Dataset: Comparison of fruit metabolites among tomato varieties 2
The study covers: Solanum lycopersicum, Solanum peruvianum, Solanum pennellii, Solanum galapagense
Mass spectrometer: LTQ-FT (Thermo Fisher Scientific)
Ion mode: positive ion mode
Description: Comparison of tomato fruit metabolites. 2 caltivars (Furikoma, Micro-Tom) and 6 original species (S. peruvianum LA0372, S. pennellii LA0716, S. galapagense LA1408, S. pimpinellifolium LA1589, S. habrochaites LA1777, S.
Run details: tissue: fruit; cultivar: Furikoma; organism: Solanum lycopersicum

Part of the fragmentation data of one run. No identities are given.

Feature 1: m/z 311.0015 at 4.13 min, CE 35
#	peak_mz	Relative intensity
1	203.1036	79
2	205.1024	142
3	245.0872	327
4	246.1140	112
5	247.0880	589
6	248.1351	85
7	267.9547	136
8	269.0029	346
9	281.9338	94
10	282.9514	1000

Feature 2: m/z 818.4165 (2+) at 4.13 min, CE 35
#	peak_mz	Relative intensity
1	680.0079	526
2	736.5147	645
3	744.2964	157
4	777.8207	346
5	786.5688	1000
6	801.0513	134
7	1065.3835	156
8	1164.4812	391
9	1165.5443	155
10	1221.4219	132

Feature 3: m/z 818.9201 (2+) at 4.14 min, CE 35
#	peak_mz	Relative intensity
1	666.1411	169
2	679.7621	242
3	680.4280	347
4	736.4800	648
5	778.2347	340
6	786.6443	1000
7	801.0688	156
8	1065.3469	156
9	1164.4834	311
10	1165.5328	194

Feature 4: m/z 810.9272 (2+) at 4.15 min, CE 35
#	peak_mz	Relative intensity
1	665.8275	150
2	680.0071	784
3	723.2061	143
4	736.3222	1000
5	736.9399	763
6	788.1882	339
7	793.1718	150
8	1065.4900	119
9	1164.5625	244
10	1165.4949	133

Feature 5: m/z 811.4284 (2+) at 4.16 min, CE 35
#	peak_mz	Relative intensity
1	666.2195	163
2	680.2260	552
3	681.0407	168
4	722.7764	118
5	736.7443	1000
6	737.4608	368
7	788.5396	276
8	793.7093	121
9	1164.5204	96
10	1165.5414	228

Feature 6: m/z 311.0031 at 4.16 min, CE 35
#	peak_mz	Relative intensity
1	204.0002	74
2	205.0753	150
3	245.1129	293
4	246.1270	107
5	247.0613	599
6	248.1118	86
7	267.9889	130
8	268.9720	363
9	282.1052	94
10	283.0381	1000

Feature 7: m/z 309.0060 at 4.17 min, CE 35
#	peak_mz	Relative intensity
1	202.0706	121
2	203.0336	225
3	209.0880	101
4	244.2422	118
5	245.0419	898
6	246.1249	141
7	265.9874	105
8	266.9851	286
9	280.0026	94
10	281.0178	1000

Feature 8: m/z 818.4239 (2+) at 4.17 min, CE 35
#	peak_mz	Relative intensity
1	665.8337	102
2	679.9769	590
3	736.3515	511
4	736.9698	237
5	777.9494	573
6	786.6127	1000
7	1065.3733	136
8	1164.5519	439
9	1165.5378	149
10	1221.5082	111

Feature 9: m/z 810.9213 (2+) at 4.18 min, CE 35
#	peak_mz	Relative intensity
1	666.0086	139
2	680.0604	583
3	722.5985	153
4	736.5322	1000
5	737.4347	116
6	788.1387	218
7	793.2137	123
8	1065.4255	95
9	1164.5142	223
10	1165.5404	78

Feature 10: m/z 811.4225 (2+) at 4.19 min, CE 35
#	peak_mz	Relative intensity
1	666.4883	117
2	680.4540	688
3	722.9681	176
4	736.4472	259
5	737.1995	1000
6	788.4868	233
7	794.0003	79
8	1164.5049	108
9	1165.5231	178
10	1222.5818	77

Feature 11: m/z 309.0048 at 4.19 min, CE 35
#	peak_mz	Relative intensity
1	202.0769	112
2	203.1003	179
3	210.1413	91
4	244.2613	139
5	245.0365	989
6	246.1105	140
7	265.9516	148
8	267.0355	408
9	280.0882	146
10	281.0087	1000

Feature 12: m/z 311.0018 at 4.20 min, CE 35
#	peak_mz	Relative intensity
1	202.9455	65
2	204.0053	65
3	205.0733	134
4	245.0421	312
5	246.1363	112
6	247.0682	579
7	248.1668	90
8	267.9565	119
9	268.9094	316
10	282.9369	1000

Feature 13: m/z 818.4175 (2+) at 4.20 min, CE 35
#	peak_mz	Relative intensity
1	679.8256	445
2	680.5236	298
3	736.5396	1000
4	777.8195	443
5	778.5568	269
6	786.3661	798
7	787.0560	712
8	801.1352	230
9	1164.4641	481
10	1165.4774	248

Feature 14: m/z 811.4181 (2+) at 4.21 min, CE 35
#	peak_mz	Relative intensity
1	666.4954	107
2	680.3813	429
3	723.0110	143
4	736.9460	1000
5	737.8840	66
6	788.4411	142
7	794.0758	74
8	1164.4623	61
9	1165.5238	132
10	1222.5237	69

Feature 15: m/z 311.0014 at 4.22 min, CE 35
#	peak_mz	Relative intensity
1	204.0667	70
2	205.0340	122
3	245.0453	262
4	246.1323	116
5	247.1015	481
6	248.2037	77
7	267.9257	106
8	269.0071	343
9	282.0133	107
10	283.0261	1000

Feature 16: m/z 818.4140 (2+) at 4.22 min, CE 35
#	peak_mz	Relative intensity
1	666.0755	199
2	679.7401	338
3	680.4276	188
4	736.4016	641
5	777.7923	340
6	778.5059	201
7	786.5928	1000
8	1065.4413	135
9	1164.4989	430
10	1165.5304	152

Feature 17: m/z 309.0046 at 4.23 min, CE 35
#	peak_mz	Relative intensity
1	202.0058	117
2	203.0544	198
3	210.1172	86
4	244.1237	97
5	245.0730	902
6	246.1202	142
7	265.9646	104
8	267.0012	405
9	280.1447	88
10	281.0382	1000

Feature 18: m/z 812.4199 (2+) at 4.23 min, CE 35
#	peak_mz	Relative intensity
1	666.6443	112
2	680.5450	448
3	681.4044	401
4	724.1291	133
5	737.1168	574
6	737.9423	1000
7	789.4914	298
8	794.6782	138
9	1166.5205	119
10	1167.5339	106

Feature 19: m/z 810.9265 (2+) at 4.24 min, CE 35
#	peak_mz	Relative intensity
1	665.8517	74
2	680.0994	497
3	680.9019	67
4	722.6334	127
5	736.6148	1000
6	788.1073	162
7	1065.4707	73
8	1164.5383	193
9	1165.5557	89
10	1221.4465	81

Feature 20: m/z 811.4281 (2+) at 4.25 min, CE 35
#	peak_mz	Relative intensity
1	666.1865	119
2	680.4171	598
3	723.1881	150
4	736.7639	1000
5	737.4632	292
6	788.4980	228
7	793.9744	78
8	1066.4756	67
9	1164.6453	103
10	1165.5399	162

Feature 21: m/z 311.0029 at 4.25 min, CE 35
#	peak_mz	Relative intensity
1	204.0075	76
2	205.0317	148
3	245.0929	313
4	246.1450	109
5	247.0632	602
6	248.1772	82
7	267.9596	119
8	269.0013	359
9	282.1883	130
10	283.0461	1000

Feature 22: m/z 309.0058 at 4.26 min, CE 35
#	peak_mz	Relative intensity
1	202.0137	121
2	203.0562	201
3	210.1151	97
4	244.0800	103
5	245.0650	894
6	246.1730	144
7	265.9487	112
8	266.9274	361
9	280.2282	165
10	281.0504	1000

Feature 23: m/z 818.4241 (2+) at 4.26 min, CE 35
#	peak_mz	Relative intensity
1	666.0503	137
2	680.0818	510
3	736.5909	579
4	777.8298	288
5	778.5336	267
6	786.6236	1000
7	801.0656	174
8	1065.4689	155
9	1164.4685	347
10	1165.4893	203

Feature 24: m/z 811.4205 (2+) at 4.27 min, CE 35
#	peak_mz	Relative intensity
1	666.6167	99
2	680.2339	516
3	680.9809	162
4	722.8344	134
5	736.7506	1000
6	737.4651	290
7	788.5473	241
8	1164.4780	86
9	1165.4752	177
10	1222.5228	75

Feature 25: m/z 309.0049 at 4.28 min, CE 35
#	peak_mz	Relative intensity
1	202.0244	93
2	202.9889	186
3	209.1232	65
4	244.1755	101
5	245.0486	820
6	246.0426	153
7	266.0249	141
8	267.0327	319
9	280.0163	116
10	281.0159	1000

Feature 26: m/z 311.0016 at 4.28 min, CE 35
#	peak_mz	Relative intensity
1	205.0806	146
2	210.1272	91
3	245.0589	328
4	246.1442	139
5	247.0476	647
6	248.1178	87
7	267.9235	118
8	268.9331	417
9	282.2345	153
10	283.0107	1000

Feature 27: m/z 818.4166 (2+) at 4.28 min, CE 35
#	peak_mz	Relative intensity
1	666.0165	187
2	680.0138	474
3	736.5157	695
4	777.7871	380
5	778.3986	173
6	786.5743	1000
7	1065.4851	224
8	1164.5463	386
9	1165.6045	172
10	1221.6323	195

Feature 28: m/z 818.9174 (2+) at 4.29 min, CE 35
#	peak_mz	Relative intensity
1	679.7744	501
2	680.4346	391
3	736.2928	782
4	736.9966	567
5	778.0274	873
6	786.3784	945
7	787.0560	1000
8	801.1423	339
9	1065.4463	332
10	1164.5690	688

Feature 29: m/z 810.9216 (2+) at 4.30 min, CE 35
#	peak_mz	Relative intensity
1	666.0118	94
2	680.0361	454
3	722.5742	93
4	736.6188	1000
5	788.0969	155
6	793.5258	68
7	1065.4626	69
8	1164.5200	162
9	1165.5544	78
10	1221.4268	52

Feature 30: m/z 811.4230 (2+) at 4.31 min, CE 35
#	peak_mz	Relative intensity
1	666.2348	113
2	680.2155	527
3	680.9999	185
4	722.7701	165
5	736.7579	1000
6	737.4774	333
7	788.5571	297
8	794.0659	134
9	1164.4702	112
10	1165.5122	231

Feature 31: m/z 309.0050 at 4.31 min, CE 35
#	peak_mz	Relative intensity
1	201.9638	113
2	202.9587	194
3	209.1090	105
4	244.0706	105
5	245.0751	920
6	246.1364	140
7	265.9309	149
8	266.8795	395
9	280.1675	147
10	280.9924	1000

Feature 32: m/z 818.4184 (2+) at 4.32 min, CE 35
#	peak_mz	Relative intensity
1	679.8232	414
2	680.4536	168
3	736.2891	470
4	736.9234	234
5	744.5388	198
6	778.0026	476
7	786.5624	1000
8	1065.4331	176
9	1164.5179	371
10	1165.4955	179

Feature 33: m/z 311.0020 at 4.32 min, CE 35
#	peak_mz	Relative intensity
1	204.0717	83
2	205.0264	145
3	245.0237	318
4	246.0155	98
5	247.0281	611
6	248.1236	84
7	267.9873	167
8	269.0644	374
9	282.0807	105
10	283.0211	1000

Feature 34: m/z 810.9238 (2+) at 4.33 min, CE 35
#	peak_mz	Relative intensity
1	666.0677	137
2	680.0827	472
3	722.6699	140
4	736.5693	1000
5	737.4394	63
6	788.1356	183
7	793.2033	104
8	1164.5461	172
9	1165.4932	83
10	1221.5217	64

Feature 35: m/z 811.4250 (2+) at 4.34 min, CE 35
#	peak_mz	Relative intensity
1	666.4503	124
2	680.4037	503
3	722.9074	180
4	736.9526	1000
5	737.9648	60
6	788.3121	160
7	788.9181	87
8	793.5242	59
9	1165.5338	134
10	1222.4923	72

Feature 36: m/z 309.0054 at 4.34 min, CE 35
#	peak_mz	Relative intensity
1	201.9540	102
2	203.0425	225
3	209.1260	79
4	244.1491	126
5	245.1099	900
6	246.0836	120
7	265.9524	140
8	266.9123	331
9	280.0020	103
10	281.0096	1000

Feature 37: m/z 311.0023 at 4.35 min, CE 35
#	peak_mz	Relative intensity
1	202.9948	65
2	203.9943	56
3	205.0922	120
4	245.0860	275
5	246.1257	114
6	247.0862	577
7	248.1514	59
8	267.8789	96
9	268.9157	357
10	282.9736	1000

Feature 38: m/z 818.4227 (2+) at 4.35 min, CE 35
#	peak_mz	Relative intensity
1	680.0006	635
2	722.5238	151
3	736.4958	746
4	777.8223	395
5	778.5157	148
6	786.5942	1000
7	801.5685	163
8	1065.3971	166
9	1164.4882	375
10	1165.5106	189

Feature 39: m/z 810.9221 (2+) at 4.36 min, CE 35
#	peak_mz	Relative intensity
1	666.0031	199
2	679.7593	451
3	680.4467	415
4	722.3997	140
5	723.1087	111
6	736.3262	1000
7	737.0165	676
8	788.1359	333
9	1164.5653	276
10	1165.5055	143

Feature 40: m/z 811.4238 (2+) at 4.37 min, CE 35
#	peak_mz	Relative intensity
1	666.5005	89
2	680.4458	645
3	723.0344	161
4	736.3856	215
5	737.0915	1000
6	788.2432	131
7	788.8900	72
8	793.6042	91
9	1066.4417	81
10	1165.4484	168

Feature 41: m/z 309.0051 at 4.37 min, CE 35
#	peak_mz	Relative intensity
1	201.9476	102
2	203.0730	209
3	209.1127	85
4	210.0839	99
5	244.9588	1000
6	246.1394	155
7	265.8974	104
8	266.8813	371
9	280.1581	138
10	280.9958	913

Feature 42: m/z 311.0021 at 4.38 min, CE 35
#	peak_mz	Relative intensity
1	203.9985	81
2	205.0377	140
3	245.1084	307
4	246.1351	127
5	247.0987	623
6	248.0416	78
7	267.9217	135
8	269.0001	395
9	282.0019	85
10	283.0188	1000

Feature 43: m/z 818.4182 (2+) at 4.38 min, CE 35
#	peak_mz	Relative intensity
1	679.7615	311
2	680.4798	298
3	736.2715	457
4	736.9375	345
5	777.8419	313
6	778.5718	246
7	786.6350	1000
8	801.5416	188
9	1164.4624	402
10	1165.5073	275

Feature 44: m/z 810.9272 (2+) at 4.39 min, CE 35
#	peak_mz	Relative intensity
1	666.1339	238
2	679.7826	510
3	680.4886	540
4	722.5914	232
5	736.2889	1000
6	736.9839	862
7	788.1397	307
8	793.2592	171
9	1164.5226	247
10	1165.4960	185

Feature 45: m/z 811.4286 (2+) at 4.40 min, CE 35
#	peak_mz	Relative intensity
1	666.1838	108
2	680.2569	466
3	680.8833	116
4	723.0964	124
5	736.3527	123
6	737.0320	1000
7	788.4481	209
8	793.6479	76
9	1164.5868	87
10	1165.5254	161

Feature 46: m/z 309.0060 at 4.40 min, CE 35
#	peak_mz	Relative intensity
1	202.0179	130
2	203.0917	209
3	209.0818	101
4	210.1840	91
5	245.0238	900
6	246.0969	154
7	266.0190	142
8	267.0295	346
9	280.0654	125
10	281.0161	1000

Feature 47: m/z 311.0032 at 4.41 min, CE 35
#	peak_mz	Relative intensity
1	204.0938	84
2	205.0729	148
3	245.0575	281
4	246.1619	106
5	247.0456	530
6	248.1097	94
7	267.9684	140
8	269.0737	421
9	282.0859	120
10	283.0103	1000

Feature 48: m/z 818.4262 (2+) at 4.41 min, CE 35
#	peak_mz	Relative intensity
1	666.0403	154
2	680.0405	505
3	722.5515	145
4	736.2717	408
5	736.9691	275
6	777.8034	330
7	786.5429	1000
8	1065.3811	158
9	1164.4834	355
10	1165.5159	156

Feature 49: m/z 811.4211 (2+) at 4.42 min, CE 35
#	peak_mz	Relative intensity
1	666.1592	89
2	680.2167	495
3	680.9732	147
4	722.7542	102
5	736.7565	1000
6	737.4835	399
7	788.5594	244
8	1164.4485	80
9	1165.5059	192
10	1222.5743	95

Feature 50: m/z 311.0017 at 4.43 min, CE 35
#	peak_mz	Relative intensity
1	205.0544	152
2	209.0369	85
3	210.0644	81
4	245.1725	293
5	246.1208	111
6	247.0585	612
7	267.9132	128
8	268.9391	433
9	282.1332	172
10	282.9994	1000

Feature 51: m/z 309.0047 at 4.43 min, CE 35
#	peak_mz	Relative intensity
1	202.0980	111
2	203.0905	182
3	210.2097	110
4	244.0611	100
5	245.0328	917
6	246.0289	138
7	266.0107	111
8	267.0136	339
9	280.0060	104
10	281.0279	1000

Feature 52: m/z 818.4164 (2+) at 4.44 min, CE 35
#	peak_mz	Relative intensity
1	666.0516	171
2	680.0109	576
3	736.2740	507
4	736.9146	229
5	777.8234	467
6	786.5635	1000
7	1065.4868	169
8	1164.5325	454
9	1165.4905	183
10	1221.3966	158

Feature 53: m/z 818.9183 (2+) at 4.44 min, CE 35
#	peak_mz	Relative intensity
1	680.0159	507
2	736.5056	676
3	744.6119	148
4	778.0429	412
5	786.6047	1000
6	787.4412	167
7	1065.3914	191
8	1164.4832	317
9	1165.5170	166
10	1221.5336	147

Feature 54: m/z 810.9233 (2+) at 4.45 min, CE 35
#	peak_mz	Relative intensity
1	665.7637	86
2	680.0930	493
3	736.5156	1000
4	737.4257	136
5	787.7571	111
6	788.5627	88
7	793.0618	91
8	1065.4253	77
9	1164.5820	192
10	1165.5664	80

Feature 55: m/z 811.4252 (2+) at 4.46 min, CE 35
#	peak_mz	Relative intensity
1	666.2237	115
2	680.1907	447
3	680.9134	198
4	723.0438	101
5	736.4171	221
6	737.0252	1000
7	788.5099	211
8	793.6427	102
9	1165.4977	164
10	1166.5149	70

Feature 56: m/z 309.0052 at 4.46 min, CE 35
#	peak_mz	Relative intensity
1	201.9776	124
2	203.0161	241
3	210.1569	102
4	244.0986	135
5	245.0800	999
6	246.1504	142
7	266.0089	133
8	267.0308	343
9	280.1740	185
10	281.0337	1000

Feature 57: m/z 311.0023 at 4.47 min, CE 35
#	peak_mz	Relative intensity
1	203.9819	85
2	205.0598	145
3	245.0190	322
4	246.0778	106
5	247.0620	664
6	248.1551	103
7	267.9190	137
8	268.9264	375
9	281.9364	109
10	282.9626	1000

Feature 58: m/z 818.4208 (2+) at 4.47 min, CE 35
#	peak_mz	Relative intensity
1	680.1199	795
2	736.4731	1000
3	777.8640	482
4	778.6440	251
5	786.4606	863
6	787.1078	894
7	801.0374	314
8	1065.4022	276
9	1164.4163	500
10	1165.4976	316

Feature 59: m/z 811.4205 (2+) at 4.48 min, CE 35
#	peak_mz	Relative intensity
1	666.1857	143
2	680.2473	649
3	681.0569	128
4	722.8447	140
5	736.5096	583
6	737.1135	1000
7	788.6335	236
8	793.4899	119
9	1164.4911	144
10	1165.5288	192

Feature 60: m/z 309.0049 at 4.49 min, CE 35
#	peak_mz	Relative intensity
1	201.9519	116
2	203.0352	223
3	210.1938	93
4	244.1378	123
5	245.0793	931
6	246.0804	125
7	265.9434	117
8	266.8991	344
9	280.0116	92
10	280.9775	1000
